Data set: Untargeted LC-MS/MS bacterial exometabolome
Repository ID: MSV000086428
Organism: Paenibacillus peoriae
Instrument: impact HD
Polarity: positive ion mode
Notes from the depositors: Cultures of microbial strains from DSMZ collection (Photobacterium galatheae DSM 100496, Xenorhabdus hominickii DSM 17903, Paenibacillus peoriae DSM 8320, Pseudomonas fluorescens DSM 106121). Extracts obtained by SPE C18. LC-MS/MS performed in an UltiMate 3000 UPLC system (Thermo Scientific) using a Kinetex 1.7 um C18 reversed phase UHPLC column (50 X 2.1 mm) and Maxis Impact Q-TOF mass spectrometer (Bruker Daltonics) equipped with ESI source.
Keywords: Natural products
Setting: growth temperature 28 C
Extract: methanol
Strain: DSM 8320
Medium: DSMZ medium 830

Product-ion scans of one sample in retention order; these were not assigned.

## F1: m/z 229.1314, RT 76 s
67.9977 13
70.0133 287
71.0152 25
72.0304 29
84.0324 28
86.0495 464
87.0535 17
110.0288 12
110.0537 16
113.0665 22
116.0301 999
117.0357 50
118.0362 12
134.9603 10
141.0656 42
229.1317 18

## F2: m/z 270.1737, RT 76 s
70.0124 30
84.0320 25
86.0491 45
98.0159 263
98.9308 17
99.0188 36
110.0271 46
112.0422 24
113.0665 79
138.0915 121
141.0665 143
165.1064 16
166.0908 112
183.1202 688
184.1229 77
195.0856 16
211.1184 999
212.1209 115
225.1468 16
253.1442 51
254.1461 21
270.1742 173

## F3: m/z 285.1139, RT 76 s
70.0132 59
82.0031 79
83.0115 85
84.0323 48
86.0497 72
92.9995 42
95.0163 37
110.0291 999
111.0325 91
116.0313 60
120.0413 482
121.0009 31
129.0652 55
136.0383 37
166.0302 81
173.0606 98
188.0383 45
212.0937 370
224.0947 35
257.1199 138
268.0878 55
285.1160 290

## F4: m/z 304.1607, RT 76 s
70.0138 42
84.0323 63
86.0488 82
91.0087 58
98.0157 171
110.0303 82
116.0295 46
120.0409 220
129.0638 77
130.0267 41
130.0477 43
136.0389 44
172.0820 95
175.0563 149
200.0798 177
201.0815 61
217.1095 465
218.1129 102
245.1069 999
246.1104 141
287.1341 72
304.1624 202

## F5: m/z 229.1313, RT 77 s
69.0187 19
70.0132 258
71.0173 14
72.0299 104
84.0318 14
86.0491 455
87.0510 24
104.9897 16
110.0280 12
116.0300 999
117.0339 40
141.0668 24
150.9341 12

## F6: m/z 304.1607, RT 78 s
70.0141 30
84.0317 54
86.0488 61
91.0078 98
98.0155 140
99.0210 26
110.0292 65
116.0291 53
120.0407 264
129.0645 49
130.0282 58
130.0501 32
158.0642 28
172.0808 146
175.0556 157
200.0794 214
217.1091 619
218.1123 89
245.1075 999
246.1102 191
287.1338 59
304.1617 228

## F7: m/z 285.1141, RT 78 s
70.0121 121
82.0046 104
83.0125 107
84.0331 114
86.0509 61
95.0147 82
103.0095 48
110.0294 999
111.0335 61
116.0295 100
120.0411 596
130.0274 78
138.0302 48
156.0440 48
166.0290 117
173.0628 53
188.0410 53
212.0929 385
213.0956 67
257.1211 176
268.0889 93
285.1166 328

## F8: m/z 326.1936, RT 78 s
70.0136 305
83.9961 45
84.0325 91
86.0143 44
86.0494 299
98.0163 55
110.0282 97
116.0300 338
116.9483 62
120.0416 174
129.0628 95
130.0276 156
136.0374 51
167.0621 50
175.0909 59
183.1189 138
213.0988 999
214.1013 90
243.0212 63
287.0782 44
303.0493 59
305.0861 47

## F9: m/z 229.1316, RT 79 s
69.0176 29
70.0135 282
72.0294 127
84.0341 16
86.0490 489
87.0529 26
116.0302 999
116.9456 12
117.0322 77
132.0614 11
141.0645 15
168.8883 11
169.0658 10

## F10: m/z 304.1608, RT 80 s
84.0324 39
86.0490 58
91.0078 127
98.0155 184
116.0308 29
120.0411 229
129.0645 39
130.0266 60
147.0564 31
172.0459 32
172.0824 95
175.0564 147
176.0589 30
200.0798 222
201.0827 33
216.1242 34
217.1086 619
218.1142 54
245.1069 999
246.1096 191
287.1304 54
304.1621 180

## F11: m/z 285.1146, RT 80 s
70.0128 63
80.9969 80
82.0046 70
83.0120 47
84.0330 79
86.0493 57
92.9994 40
103.0120 40
110.0295 999
111.0332 63
116.0287 50
120.0415 457
129.0630 69
133.0262 49
147.0821 38
156.0446 44
166.0339 45
173.0610 109
212.0928 355
213.0966 37
257.1185 107
285.1181 211

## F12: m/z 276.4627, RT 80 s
84.0324 180
86.0491 287
98.9315 574
110.0291 519
116.9461 437
120.0430 186
128.0699 173
129.0635 648
132.9195 203
134.9606 351
136.0381 133
150.9355 280
152.9745 211
156.0432 999
159.0584 167
173.0971 413
173.9559 114
176.9771 246
191.9442 132
194.9910 185
209.9563 168
231.1024 122

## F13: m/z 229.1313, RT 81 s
70.0135 382
72.0300 137
86.0492 569
87.0521 32
98.0177 11
104.9911 12
113.0637 20
116.0303 999
117.0345 59
132.0650 12
141.0652 18
150.9331 10
155.0850 10

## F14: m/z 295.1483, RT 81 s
70.0142 78
86.0134 60
86.0489 999
98.9307 137
103.0105 65
110.0283 77
116.9452 160
119.0089 127
120.0404 258
123.0042 242
129.0661 75
132.9210 92
134.9591 90
136.0388 925
147.0100 133
150.9345 137
165.0223 482
176.9602 95
182.0526 176
191.9442 79
194.9728 107
212.9849 81

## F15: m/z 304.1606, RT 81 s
70.0135 53
84.0334 57
86.0491 91
91.0086 123
98.0151 235
110.0294 70
116.0303 55
120.0409 284
121.0425 33
129.0662 50
130.0264 80
172.0805 111
175.0567 175
200.0800 222
201.0821 55
217.1092 644
218.1095 92
244.1218 35
245.1066 999
246.1103 135
287.1297 68
304.1614 197

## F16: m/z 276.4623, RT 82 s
74.0106 129
84.0329 180
86.0487 359
98.9312 495
101.0266 109
110.0291 690
116.9456 301
120.0408 125
129.0648 415
132.0407 123
132.9217 181
134.9598 277
150.9353 349
152.9720 175
156.0438 999
159.0604 109
173.0969 427
176.9781 188
191.9426 167
194.9752 163
209.9561 167
231.0998 160

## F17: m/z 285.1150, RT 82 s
70.0134 96
80.9960 55
82.0043 49
83.0119 95
84.0334 96
86.0500 109
110.0292 999
116.0308 239
120.0406 364
127.0481 52
129.0632 72
130.0239 52
141.0675 54
166.0294 68
173.0604 96
175.0902 50
185.0756 54
212.0963 214
213.0937 55
257.1213 97
268.0904 92
285.1154 212

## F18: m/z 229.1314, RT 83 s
69.0185 18
70.0138 361
71.0164 29
72.0295 66
84.0326 17
86.0489 543
87.0537 24
110.0288 18
110.0519 13
113.0651 14
116.0300 999
117.0323 39
120.0398 10
141.0659 15

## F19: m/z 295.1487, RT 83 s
86.0489 999
87.0528 63
98.9303 115
110.0299 49
116.9454 64
119.0090 83
120.0416 109
121.0446 40
123.0038 162
129.0634 63
132.9202 41
136.0389 691
137.0409 63
147.0096 119
150.9340 96
165.0225 407
166.0269 67
176.9600 54
182.0518 152
189.0463 51
194.9731 69
212.9842 63

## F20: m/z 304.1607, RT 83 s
84.0320 89
86.0498 143
91.0082 74
98.0154 186
110.0278 45
112.0450 36
116.0291 49
120.0403 280
129.0638 43
130.0277 67
130.0488 28
156.0424 36
172.0821 65
175.0562 163
200.0798 181
201.0840 38
217.1086 577
218.1162 48
245.1072 999
246.1093 119
287.1341 41
304.1630 199

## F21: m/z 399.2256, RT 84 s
70.0139 74
83.9965 61
84.0311 38
86.0493 177
110.0292 80
112.0457 66
116.0299 284
127.0487 105
129.0272 63
129.0655 75
141.0293 87
156.0424 42
156.0763 51
158.0598 456
175.0893 376
176.0914 38
197.1007 504
198.1030 103
225.1005 77
271.1586 71
357.2008 60
399.2260 999

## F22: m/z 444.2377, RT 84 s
70.0132 377
86.0111 151
86.0489 289
127.0495 250
129.0641 113
130.0105 137
147.0413 389
155.0479 291
157.1016 212
171.0456 89
173.0974 170
185.1372 99
189.0586 999
203.0761 486
213.0618 122
213.0964 100
214.1024 94
227.0779 127
230.0903 599
244.1084 787
245.1107 173
260.1041 233

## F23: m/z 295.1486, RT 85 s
84.0325 67
86.0491 999
87.0529 50
91.0074 49
98.9306 75
110.0290 56
119.0092 116
120.0402 92
123.0053 273
134.9615 55
136.0388 840
137.0416 72
145.0472 37
146.0254 65
147.0090 130
150.9354 65
165.0224 363
176.9578 37
182.0517 168
188.0422 36
189.0466 81
194.9726 68

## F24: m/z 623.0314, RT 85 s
289.9262 34
331.9405 75
351.9460 49
393.9604 146
395.9573 39
413.9684 104
415.9633 105
455.9818 113
457.9746 46
475.9875 149
477.9833 292
540.0021 793
541.0054 89
558.0140 270
559.0184 42
623.0322 999

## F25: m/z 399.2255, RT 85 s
70.0128 64
83.9965 67
86.0505 194
110.0305 71
112.0456 72
115.0446 61
116.0304 384
129.0275 65
129.0643 38
141.0643 40
155.0497 56
156.0813 65
158.0586 568
159.0650 43
175.0886 410
197.1015 597
198.1054 60
225.1003 98
271.1585 62
357.2023 42
382.1975 45
399.2260 999

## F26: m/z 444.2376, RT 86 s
70.0137 298
86.0127 210
86.0487 344
127.0482 502
129.0640 156
130.0128 151
143.0458 127
147.0418 288
155.0481 525
157.0645 154
157.1011 359
173.0970 160
185.1351 127
189.0577 999
203.0755 539
213.0618 172
214.1000 126
230.0889 536
242.0927 149
244.1069 716
260.1061 392
442.2415 141

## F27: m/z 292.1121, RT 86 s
84.0335 47
86.0490 374
110.0286 40
118.0249 50
119.0107 62
120.0410 77
123.0044 73
130.0263 107
132.0432 138
132.9213 49
136.0389 302
144.0450 204
146.0244 607
147.0244 49
150.9337 63
159.0591 174
165.0220 136
170.0293 80
182.0540 54
188.0423 999
189.0448 121
205.0712 119

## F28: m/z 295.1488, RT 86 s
84.0327 57
86.0491 999
87.0546 55
98.9314 120
110.0286 83
116.9454 86
119.0088 119
120.0421 75
123.0041 275
129.0641 47
132.9204 67
136.0391 862
137.0419 73
146.0260 71
147.0097 127
147.0263 93
150.9352 108
165.0222 417
182.0507 206
189.0461 124
191.9422 48
194.9717 58

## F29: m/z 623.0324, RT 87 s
291.9215 41
331.9401 70
351.9476 59
393.9618 132
413.9674 101
415.9647 96
455.9807 130
457.9743 38
475.9888 156
477.9844 256
540.0035 733
541.0086 81
558.0151 255
559.0144 36
623.0324 999

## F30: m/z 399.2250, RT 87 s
70.0142 55
83.9962 66
86.0495 222
110.0302 128
112.0449 63
115.0454 86
116.0291 196
127.0482 64
129.0639 58
141.0294 44
155.0483 48
156.0776 48
158.0602 448
175.0890 396
176.0928 54
197.1009 611
198.1037 71
225.1037 73
271.1560 147
316.1026 43
382.2005 58
399.2264 999

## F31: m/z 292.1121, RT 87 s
84.0334 54
86.0491 339
110.0301 55
118.0253 87
120.0414 58
123.0050 72
130.0279 83
132.0436 83
132.9202 38
136.0389 248
144.0451 164
146.0253 609
147.0283 60
150.9357 62
159.0583 151
160.0620 51
165.0234 106
170.0298 132
182.0519 45
188.0424 999
189.0463 121
205.0704 81

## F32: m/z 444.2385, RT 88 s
70.0132 141
86.0134 104
86.0491 217
127.0483 530
128.0517 108
129.0668 86
130.0108 81
147.0407 278
155.0478 347
157.0634 147
157.0994 299
171.0462 102
185.0995 216
189.0591 999
190.0633 96
203.0770 476
214.1016 94
230.0907 287
242.0938 127
244.1075 380
260.1044 341
383.1798 95

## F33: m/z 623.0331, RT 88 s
289.9263 51
331.9399 99
351.9462 75
353.9422 51
373.9528 37
393.9604 155
413.9682 111
415.9654 121
455.9810 144
457.9794 40
475.9891 184
477.9839 331
478.9842 40
540.0031 831
541.0066 86
558.0143 292
623.0325 999

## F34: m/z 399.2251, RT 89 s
70.0142 103
83.9967 105
86.0482 268
98.9338 44
110.0306 87
112.0455 118
116.0307 273
120.0440 73
129.0645 90
155.0491 66
156.0457 44
156.0797 77
158.0589 529
175.0881 365
197.1014 683
198.1014 51
225.0990 101
229.1313 46
271.1605 65
316.1028 61
382.1998 105
399.2252 999

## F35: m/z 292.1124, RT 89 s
84.0339 47
86.0118 65
86.0491 202
110.0277 59
115.0081 44
120.0393 77
123.0049 44
129.0679 42
130.0284 95
132.0424 75
136.0384 170
144.0455 165
146.0254 494
147.0292 61
150.9350 53
159.0597 130
165.0233 149
170.0298 85
188.0418 999
189.0440 108
191.9436 69
205.0710 54

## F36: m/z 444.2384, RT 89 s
70.0130 310
86.0115 170
86.0490 386
127.0480 920
129.0629 158
147.0424 209
155.0481 794
157.1016 416
173.0988 138
181.0661 126
185.1013 131
189.0587 999
203.0757 961
213.0624 152
213.0988 127
214.1029 116
230.0911 488
242.0928 252
243.0795 109
244.1064 522
260.1042 563
261.1068 167

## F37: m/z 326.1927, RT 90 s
70.0134 400
84.0335 185
86.0491 265
91.0071 56
98.0166 65
98.9306 69
110.0298 195
116.0302 333
120.0413 206
129.0634 67
130.0273 222
136.0378 85
140.0459 56
156.0463 93
159.0580 76
167.0565 83
175.0866 80
195.0607 74
213.0988 999
214.0974 72
303.0466 80
324.1335 78

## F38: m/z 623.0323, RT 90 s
289.9258 41
291.9199 38
331.9407 79
351.9469 64
353.9438 45
393.9606 159
413.9677 113
415.9638 108
455.9800 123
457.9766 55
475.9875 171
477.9837 288
478.9829 38
540.0029 746
541.0040 89
558.0139 275
623.0317 999

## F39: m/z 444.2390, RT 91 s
70.0126 175
86.0127 213
86.0490 195
127.0481 857
129.0640 270
147.0429 192
153.0332 90
155.0486 698
156.0522 98
157.0627 149
157.1008 352
173.0983 147
185.1391 112
187.0782 106
189.0596 999
203.0771 712
213.0981 103
230.0906 266
242.0937 144
244.1082 503
260.1044 534
261.1061 104

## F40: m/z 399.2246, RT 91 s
70.0141 167
86.0494 257
110.0284 201
112.0443 161
113.0308 112
116.0305 326
127.0491 137
129.0658 119
141.0269 104
143.0817 108
152.0724 113
155.0479 195
156.0472 165
158.0599 536
175.0876 437
197.0999 645
252.0816 94
269.1067 108
272.1575 90
298.0909 192
316.1015 191
399.2257 999

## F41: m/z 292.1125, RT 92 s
86.0493 447
98.9311 210
110.0285 160
118.0242 89
120.0411 167
129.0638 246
130.0283 188
130.0484 88
132.0437 117
132.9210 131
136.0380 222
144.0455 206
146.0247 631
150.9340 253
156.0448 110
159.0600 266
165.0202 111
170.0299 125
188.0430 999
189.0430 156
191.9446 127
209.9526 98

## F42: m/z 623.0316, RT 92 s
289.9256 42
331.9398 83
351.9463 66
353.9431 41
393.9603 144
413.9672 97
415.9634 99
455.9797 152
457.9746 42
475.9880 177
477.9830 304
540.0026 849
541.0035 87
558.0138 269
623.0320 999

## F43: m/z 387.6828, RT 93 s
70.0138 173
72.0298 220
84.0324 165
86.0489 179
110.0281 304
120.0404 999
128.0339 253
129.0638 214
130.0487 165
143.0816 177
147.0781 238
195.0486 251
219.1262 361
225.1006 267
230.1152 175
267.0876 238
272.1161 223
282.1271 776
294.1272 305
303.0713 347
312.1388 326
385.2079 400

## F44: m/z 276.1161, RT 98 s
83.9951 45
98.9307 198
110.0296 46
116.9459 110
118.0248 119
120.0408 249
121.0440 40
130.0259 89
132.0433 82
132.9196 49
134.9593 77
142.0298 45
144.0449 185
146.0247 619
147.0291 86
150.9347 99
152.9729 43
159.0593 204
170.0294 63
188.0420 999
189.0460 112
205.0719 53

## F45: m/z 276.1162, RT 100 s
83.9966 54
98.9314 124
116.9462 57
118.0255 85
120.0410 326
130.0269 65
132.0432 72
132.9212 32
134.9609 59
142.0306 35
143.0365 39
144.0457 196
145.0500 32
146.0248 645
147.0285 62
150.9342 78
159.0589 186
170.0289 80
188.0421 999
189.0462 118
205.0710 54
231.0899 39

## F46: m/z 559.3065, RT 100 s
86.0491 282
101.0271 485
116.0301 446
184.0801 191
185.0623 335
186.0607 133
187.1151 327
197.1016 439
202.0916 272
212.0784 417
213.0631 314
215.1155 244
217.0927 427
230.0905 999
310.1224 248
313.1349 158
325.1741 811
326.1763 208
327.1519 362
331.1481 274
343.1840 245
444.2364 432

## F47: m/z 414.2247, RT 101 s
70.0135 184
84.0326 65
86.0144 42
86.0487 125
110.0303 78
129.0631 86
130.0121 291
136.0391 284
143.0818 184
147.0411 624
155.0484 45
156.0420 46
171.0829 70
226.0949 41
227.0798 156
240.1106 49
244.1084 999
245.1100 110
292.9705 51
304.1497 44
331.1066 45
331.1974 54

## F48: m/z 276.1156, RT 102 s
83.9964 44
98.9310 152
116.9447 83
118.0244 111
120.0411 245
130.0278 69
132.0428 108
132.9208 36
134.9596 46
142.0288 27
144.0457 183
146.0251 685
147.0288 54
150.9355 65
152.9723 30
159.0589 169
170.0291 117
186.0610 25
188.0420 999
189.0453 95
205.0702 51
231.0882 32

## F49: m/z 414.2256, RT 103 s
70.0140 125
84.0346 83
86.0490 116
91.0109 36
110.0298 67
116.0298 38
127.0449 35
129.0640 77
130.0110 178
133.9879 32
136.0385 101
143.0820 170
144.0849 59
147.0420 558
149.0394 47
155.0472 36
156.0423 36
226.0955 54
227.0771 101
244.1075 999
245.1104 103
292.9685 57

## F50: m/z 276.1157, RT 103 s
83.9965 43
98.9312 106
110.0283 39
116.9461 64
118.0248 100
120.0411 340
130.0270 60
132.0432 93
134.9595 82
142.0300 60
144.0451 139
146.0249 813
147.0293 102
150.9343 68
152.9726 38
159.0592 163
170.0283 117
186.0611 37
188.0420 999
189.0459 98
205.0711 53
231.0914 52

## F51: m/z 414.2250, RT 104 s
70.0136 151
84.0338 75
86.0492 171
110.0297 61
115.0450 34
116.0298 59
120.0413 52
127.0485 101
129.0646 55
130.0131 207
136.0398 202
143.0820 212
147.0412 683
156.0418 61
171.0444 34
226.0895 40
227.0784 178
239.1317 37
244.1080 999
245.1113 135
279.0439 33
331.2031 50

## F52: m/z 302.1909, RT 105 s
70.0133 25
84.0332 348
85.0368 25
86.0501 68
110.0297 39
116.0298 26
120.0396 43
129.0641 999
130.0294 35
130.0684 56
141.0674 34
153.0687 62
156.0431 25
172.0823 24
188.0426 43
189.0947 33
200.0808 32
217.1063 78
229.1320 63
245.1078 141
246.1095 31
279.0447 49

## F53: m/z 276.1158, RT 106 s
98.9309 191
110.0275 54
116.9457 147
118.0236 93
120.0403 282
121.0447 45
130.0275 56
132.0417 74
132.9201 62
134.9597 77
144.0447 170
146.0245 543
147.0276 57
150.9343 118
152.9736 43
159.0592 176
170.0306 57
186.0623 50
188.0422 999
189.0454 92
205.0699 68
231.0917 58

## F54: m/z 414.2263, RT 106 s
70.0136 103
72.0301 47
84.0321 72
86.0494 140
110.0298 49
127.0492 54
129.0639 146
130.0123 150
136.0394 236
137.0369 36
143.0815 192
147.0422 558
155.0467 72
156.0445 35
171.0443 52
226.0962 48
227.0819 90
240.1142 42
244.1078 999
245.1082 90
292.9703 64
304.1447 58

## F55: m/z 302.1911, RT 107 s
70.0130 36
84.0330 468
86.0499 97
98.9311 44
110.0296 28
112.0339 45
129.0641 999
130.0665 60
134.9592 27
153.0676 56
171.0819 50
172.0806 22
175.0558 25
188.0430 28
189.0973 32
200.0740 32
206.0239 22
217.1088 52
229.1306 38
245.1055 123
261.0371 58
279.0470 106

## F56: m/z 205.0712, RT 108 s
83.9953 61
91.0073 382
103.0108 417
105.0248 79
114.0011 164
115.0137 82
117.0182 128
120.0414 999
121.0455 83
130.0261 157
131.0164 84
132.0440 275
138.9822 178
140.9759 114
145.9392 84
146.0255 102
148.0382 82
158.9915 70
160.9678 97
162.9867 232
163.9989 127
180.9976 227

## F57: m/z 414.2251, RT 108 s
70.0148 268
84.0319 129
86.0491 197
102.0092 61
116.0303 110
127.0473 115
129.0628 281
130.0121 157
136.0400 234
143.0825 133
147.0418 656
156.0445 145
173.0636 167
185.1347 89
204.0743 85
227.0775 153
244.1068 999
245.1135 99
292.9693 116
302.1213 89
304.1468 116
337.0866 73

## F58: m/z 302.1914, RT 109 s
70.0133 108
83.9992 33
84.0336 405
86.0496 190
98.0149 91
98.9308 64
110.0284 43
112.0343 59
120.0413 95
128.9361 34
129.0641 999
130.0699 63
153.0667 35
171.0830 45
175.0602 37
200.0823 48
217.1094 147
224.0323 36
229.1323 42
245.1069 195
261.0349 136
279.0472 230

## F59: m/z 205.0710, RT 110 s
84.0336 71
91.0080 212
102.9244 74
103.0107 210
105.0266 90
114.0026 143
117.0180 93
118.0250 88
120.0415 999
120.9684 80
121.0456 134
130.0280 69
132.0431 297
138.9541 68
138.9835 97
140.9781 151
145.9438 65
146.0227 75
160.9687 104
162.9840 240
163.9960 140
180.9986 252

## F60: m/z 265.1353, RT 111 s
70.0137 13
84.0319 18
93.0240 19
103.0114 120
120.0409 999
121.0443 106
129.0639 13
162.9864 12
